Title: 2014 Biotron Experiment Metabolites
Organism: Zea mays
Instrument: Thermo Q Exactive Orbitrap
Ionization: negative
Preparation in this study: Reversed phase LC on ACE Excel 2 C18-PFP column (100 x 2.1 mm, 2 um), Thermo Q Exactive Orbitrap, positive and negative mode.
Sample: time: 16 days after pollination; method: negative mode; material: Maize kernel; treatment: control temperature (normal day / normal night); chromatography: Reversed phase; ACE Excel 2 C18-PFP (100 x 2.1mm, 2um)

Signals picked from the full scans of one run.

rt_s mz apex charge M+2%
3 116.025 2.3e6 - -
3 106.041 1.9e6 - -
3 131.036 1.9e6 - -
3 118.041 1.2e6 - -
3 120.020 1.1e6 - -
3 130.041 8.0e5 - -
3 122.036 6.5e5 - -
3 145.052 6.3e5 - -
3 108.020 5.5e5 - -
3 141.021 5.3e5 - -
3 143.036 4.9e5 - -
3 133.052 4.8e5 - -
3 157.052 4.3e5 - -
4 118.016 4.3e6 - -
4 127.026 2.0e6 - -
4 117.021 1.5e6 - -
4 93.020 1.5e6 - -
4 160.038 1.5e6 - -
4 161.022 1.5e6 - -
4 136.026 1.4e6 - -
4 126.042 1.4e6 - -
4 107.036 1.2e6 - -
4 151.037 1.2e6 - -
4 145.027 9.8e5 - -
4 132.031 9.6e5 - -
4 152.021 9.1e5 - -
4 108.032 8.8e5 - -
4 159.042 7.7e5 - -
4 160.027 7.6e5 - -
4 185.033 7.6e5 - -
4 111.031 7.5e5 - -
4 112.015 7.5e5 - -
4 135.042 7.2e5 - -
4 142.016 7.0e5 - -
4 175.037 6.6e5 - -
4 176.033 6.2e5 - -
4 90.009 5.9e5 - -
4 194.043 5.6e5 - -
4 179.032 5.6e5 - -
4 175.049 5.5e5 - -
4 184.038 5.5e5 - -
4 120.032 5.1e5 - -
4 203.043 5.0e5 - -
4 174.054 4.9e5 - -
4 150.053 4.8e5 - -
4 94.004 4.5e5 - -
4 144.031 4.5e5 - -
4 135.031 4.4e5 - -
4 121.016 4.4e5 - -
4 137.011 4.3e5 - -
4 199.048 4.1e5 - -
4 110.036 4.0e5 - -
4 150.042 4.0e5 - -
4 121.052 4.0e5 - -
4 178.048 4.0e5 - -
4 133.027 3.9e5 - -
4 119.036 3.6e5 - -
4 147.042 3.6e5 - -
4 134.036 3.5e5 - -
4 158.047 3.5e5 - -
4 218.054 3.4e5 - -
4 116.929 6.0e6 - -
4 738.511 3.2e6 1 13
4 180.900 7.7e5 - -
4 144.923 7.1e5 - -
4 117.929 6.4e5 - -
4 100.933 5.5e5 - -
4 88.004 5.4e5 - -
4 109.041 5.3e5 - -
4 128.010 3.4e5 - -
4 102.956 1.1e6 - -
4 826.559 7.3e5 1 -
4 104.954 3.9e5 - -
4 182.989 3.8e5 - -
4 806.499 3.4e5 - -
4 134.866 3.7e5 - -
4 132.868 3.7e5 - -
5 83.024 5.6e5 - -
5 190.929 4.8e6 1 6
5 187.929 3.9e6 1 5
5 146.939 2.8e6 1 -
5 143.939 2.2e6 1 3
5 154.974 1.1e6 1 -
5 184.929 9.3e5 - -
5 258.916 8.2e5 1 11
5 140.939 6.8e5 - -
5 326.904 5.6e5 1 13
5 320.886 4.5e5 - -
5 255.916 4.2e5 1 15
5 102.949 3.8e5 - -
5 174.956 4.1e6 1 -
5 96.969 7.7e5 - -
5 134.047 5.4e5 1 -
5 101.024 3.4e5 1 -
5 125.024 3.4e5 - -
5 111.020 3.5e5 1 -
5 161.045 7.3e5 1 -
5 207.050 5.8e5 1 -
6 100.004 8.5e5 1 -
8 92.025 8.2e5 1 -
9 112.999 1.0e6 - -
19 180.973 1.2e6 - -
19 310.931 3.5e5 - -
20 198.937 1.2e6 - -
20 112.986 9.0e6 - -
20 242.943 9.2e5 - -
24 172.937 5.2e5 - -
26 87.008 4.8e5 - -
32 164.957 6.0e5 - -
33 248.960 6.8e5 - -
35 156.976 7.9e5 1 -
35 110.970 5.2e5 - -
35 200.965 1.2e6 - -
36 88.988 7.5e6 1 -
36 116.983 5.0e5 - -
38 170.833 6.9e5 - -
38 294.952 6.8e5 1 14
38 288.937 6.2e5 1 12
38 172.831 5.0e5 - -
38 168.836 4.5e5 - -
38 224.950 4.0e5 1 -
38 226.966 3.4e6 1 13
38 148.949 7.1e5 1 44
38 408.933 4.3e5 1 34
39 156.963 1.8e6 1 -
39 340.947 1.3e6 1 32
39 290.948 8.8e5 1 -
39 200.953 3.9e5 1 15
39 426.933 3.5e5 - -
39 428.930 3.4e5 1 27
40 386.939 4.2e6 - -
40 130.984 3.5e6 1 14
40 387.941 1.9e6 - -
40 388.936 1.8e6 1 -
40 262.929 1.1e6 1 55
40 114.989 1.0e6 1 12
40 270.943 8.6e5 1 -
40 276.953 4.8e5 - -
40 454.928 4.7e5 1 49
40 502.916 4.3e5 - -
40 402.916 3.8e5 1 -
40 360.941 3.5e5 - -
40 158.978 2.9e7 1 13
40 272.959 2.9e7 1 28
40 244.964 1.9e6 1 80
40 304.910 3.9e5 1 13
41 440.881 3.0e6 - -
41 178.978 1.9e6 - -
41 152.979 9.2e5 - -
41 356.920 9.2e5 - -
41 310.926 8.5e5 - -
41 206.973 7.6e5 - -
41 424.909 5.5e5 - -
42 326.901 4.5e6 1 27
42 410.861 3.9e6 1 35
42 244.937 1.3e6 - -
42 243.940 9.6e5 - -
42 494.826 7.1e5 - -
42 216.939 6.2e5 - -
42 578.785 5.5e5 - -
42 662.750 4.0e5 - -
42 496.821 4.0e5 - -
43 96.960 4.3e6 - -
43 380.843 3.7e6 1 29
43 180.922 2.3e6 - -
43 464.803 1.7e6 1 41
43 548.764 1.2e6 1 48
43 280.909 8.9e5 - -
43 632.730 7.4e5 - -
43 364.868 6.9e5 - -
43 196.946 5.5e5 - -
43 338.987 5.1e5 - -
43 716.689 4.9e5 - -
43 448.831 4.1e5 - -
43 172.949 4.1e5 - -
43 634.728 4.1e5 - -
43 532.793 3.6e5 - -
43 128.959 4.1e7 1 8
43 296.882 5.9e6 1 24
43 212.921 3.0e6 1 17
44 264.892 2.2e6 - -
44 342.983 1.9e6 1 8
44 348.853 1.8e6 - -
44 386.809 1.8e6 - -
44 302.849 1.6e6 - -
44 470.771 1.1e6 - -
44 426.944 6.7e5 - -
44 388.808 5.1e5 - -
44 432.814 4.9e5 - -
44 438.780 4.4e5 - -
44 522.740 3.5e5 - -
44 350.851 3.4e5 - -
45 180.931 1.0e7 1 8
45 118.930 1.9e6 - -
45 316.863 8.0e5 - -
45 400.824 6.5e5 - -
45 164.957 5.8e5 - -
45 286.854 5.3e5 - -
45 238.023 4.0e5 - -
45 154.062 8.1e6 1 -
45 187.996 3.8e6 - -
45 215.008 1.8e6 - -
45 253.947 1.1e6 - -
45 170.902 9.2e5 - -
45 120.928 7.5e5 - -
45 239.968 6.6e5 - -
45 257.065 4.7e5 - -
45 172.022 4.0e5 - -
45 172.899 3.7e5 - -
46 104.035 1.2e7 1 -
46 173.104 1.5e6 - -
46 267.962 1.4e6 - -
46 113.035 9.0e5 - -
46 266.979 6.1e5 - -
46 215.991 5.5e5 - -
46 222.941 3.8e5 - -
47 131.046 1.8e7 - -
47 286.114 5.2e6 - -
47 284.098 4.7e6 - -
47 229.023 2.7e6 - -
47 313.125 2.3e6 - -
47 311.109 2.2e6 1 -
47 127.051 2.1e6 - -
47 232.902 1.9e6 - -
47 243.038 1.7e6 - -
47 280.994 1.6e6 - -
47 357.000 1.2e6 - -
47 114.020 9.8e5 - -
47 241.093 7.5e5 - -
47 74.024 6.0e5 - -
47 275.017 5.5e5 - -
47 218.994 5.4e5 - -
47 202.012 5.2e5 - -
47 330.879 4.7e5 - -
47 142.975 4.4e5 - -
47 108.012 4.2e5 - -
47 316.056 4.2e5 - -
47 368.835 3.6e5 - -
47 186.965 3.5e5 - -
47 269.087 3.4e5 - -
47 132.030 1.7e8 1 1
47 181.072 1.3e8 1 1
47 145.062 9.3e7 - -
47 217.048 7.1e7 1 31
47 227.076 2.6e7 1 1
47 325.126 1.9e7 1 -
47 118.051 1.9e7 1 -
47 327.140 1.9e7 1 -
47 259.022 1.7e7 1 2
47 96.969 1.4e7 - -
47 300.129 7.8e6 1 -
47 298.115 6.7e6 1 -
47 171.006 4.4e6 1 -
47 228.065 2.2e6 - -
47 229.012 2.0e6 - -
47 88.040 1.9e6 - -
47 115.003 1.8e6 - -
47 186.052 1.5e6 - -
47 314.110 1.5e6 - -
47 319.113 1.3e6 - -
47 78.958 1.2e6 - -
47 394.955 1.1e6 - -
47 168.043 1.0e6 - -
47 176.936 1.0e6 - -
47 280.036 8.9e5 - -
47 312.094 8.6e5 - -
47 133.028 5.5e5 - -
47 162.041 4.0e5 - -
47 349.054 4.0e5 - -
47 318.131 3.4e5 - -
48 215.032 5.0e7 1 32
48 225.061 3.4e7 1 -
48 195.050 2.5e7 1 1
48 184.986 1.2e7 1 1
48 279.049 1.1e7 1 1
48 277.033 1.0e7 1 -
48 119.035 8.0e6 1 -
48 371.136 5.4e6 1 -
48 223.046 5.0e6 1 -
48 96.960 3.0e6 - -
48 245.043 2.9e6 - -
48 271.068 1.4e6 - -
48 191.020 9.6e5 - -
48 370.142 9.6e5 - -
48 110.985 9.6e5 - -
48 209.030 9.5e5 - -
48 291.049 7.2e5 - -
48 125.024 6.5e5 - -
48 293.063 6.4e5 - -
48 289.032 5.4e5 - -
48 441.100 4.2e5 - -
48 85.029 3.8e5 - -
48 146.046 4.6e8 1 1
48 179.056 8.7e7 1 -
48 161.045 1.9e7 1 1
48 89.024 1.6e7 1 -
48 128.035 1.2e7 1 -
48 369.119 7.5e6 1 -
48 328.124 6.6e6 1 -
48 113.024 6.5e6 1 -
48 143.035 6.3e6 1 -
48 102.056 4.6e6 - -
48 244.022 4.0e6 1 -
48 71.013 3.8e6 - -
48 237.061 3.6e6 1 -
48 131.035 3.5e6 - -
48 149.045 3.0e6 - -
48 281.980 2.5e6 - -
48 193.035 2.0e6 1 -
48 368.126 1.9e6 - -
48 147.043 1.7e6 - -
48 355.104 1.2e6 - -
48 244.067 8.5e5 - -
48 242.051 8.1e5 - -
48 177.041 7.8e5 - -
48 317.039 6.6e5 - -
48 319.935 6.4e5 - -
48 330.071 5.5e5 - -
48 466.987 5.5e5 - -
48 197.067 4.9e5 - -
48 417.910 4.7e5 - -
48 147.030 4.5e5 - -
48 504.944 4.0e5 - -
48 159.030 3.8e5 - -
48 73.029 3.4e5 - -
48 266.087 3.4e5 - -
49 165.040 3.5e7 1 1
49 101.024 8.1e6 1 -
49 326.109 8.0e6 1 -
49 367.106 4.2e6 - -
49 331.055 4.2e6 1 6
49 230.007 1.9e6 - -
49 269.051 1.5e6 - -
49 366.107 1.1e6 - -
49 353.088 1.1e6 - -
49 369.010 1.0e6 - -
49 266.005 7.1e5 - -
49 151.061 5.8e5 - -
49 175.047 5.4e5 - -
49 219.978 4.9e5 - -
49 444.032 4.8e5 - -
49 184.001 4.2e5 - -
49 250.093 4.1e5 - -
49 406.967 3.5e5 - -
49 95.014 3.4e5 - -
50 458.151 1.1e7 1 -
50 88.988 1.0e7 1 -
50 409.075 6.4e6 1 -
50 311.097 4.3e6 1 -
50 207.050 4.2e6 1 -
50 347.074 4.2e6 1 38
50 401.094 1.6e6 - -
50 457.167 1.1e6 - -
50 490.177 8.3e5 - -
50 444.135 8.2e5 - -
50 496.107 7.9e5 - -
50 129.019 6.6e5 - -
50 493.035 6.4e5 - -
50 571.130 5.7e5 - -
50 355.087 5.2e5 - -
50 273.997 3.4e5 - -
50 135.030 2.1e7 1 -
50 357.104 1.6e7 1 -
50 166.975 5.8e6 - -
50 441.065 1.6e6 - -
50 174.089 1.3e6 - -
50 214.034 5.6e5 - -
50 307.114 5.2e5 - -
50 213.017 4.4e5 - -
50 211.001 3.5e5 - -
51 132.067 6.7e5 - -
51 329.110 6.0e5 - -
51 579.027 3.8e5 - -
52 431.102 5.8e6 1 -
52 565.048 2.8e6 1 6
52 477.147 1.4e6 - -
52 402.009 4.2e5 - -
52 488.159 1.6e7 1 -
52 447.136 7.2e6 1 5
52 533.173 6.7e6 1 6
52 402.994 4.3e6 1 -
52 209.067 3.1e6 1 -
52 624.137 2.4e6 - -
52 609.185 1.9e6 1 -
52 221.030 1.8e6 1 -
52 267.072 1.7e6 - -
52 551.180 1.4e6 1 -
52 207.015 1.4e6 - -
52 714.166 1.3e6 2 -
52 795.193 1.2e6 2 -
52 549.166 1.0e6 1 -
52 509.092 8.9e5 - -
52 725.680 7.5e5 - -
52 806.705 7.2e5 - -
52 543.112 6.9e5 - -
52 501.191 6.2e5 - -
52 732.208 5.8e5 2 -
52 527.099 5.8e5 - -
52 609.131 5.2e5 - -
52 780.189 4.2e5 - -
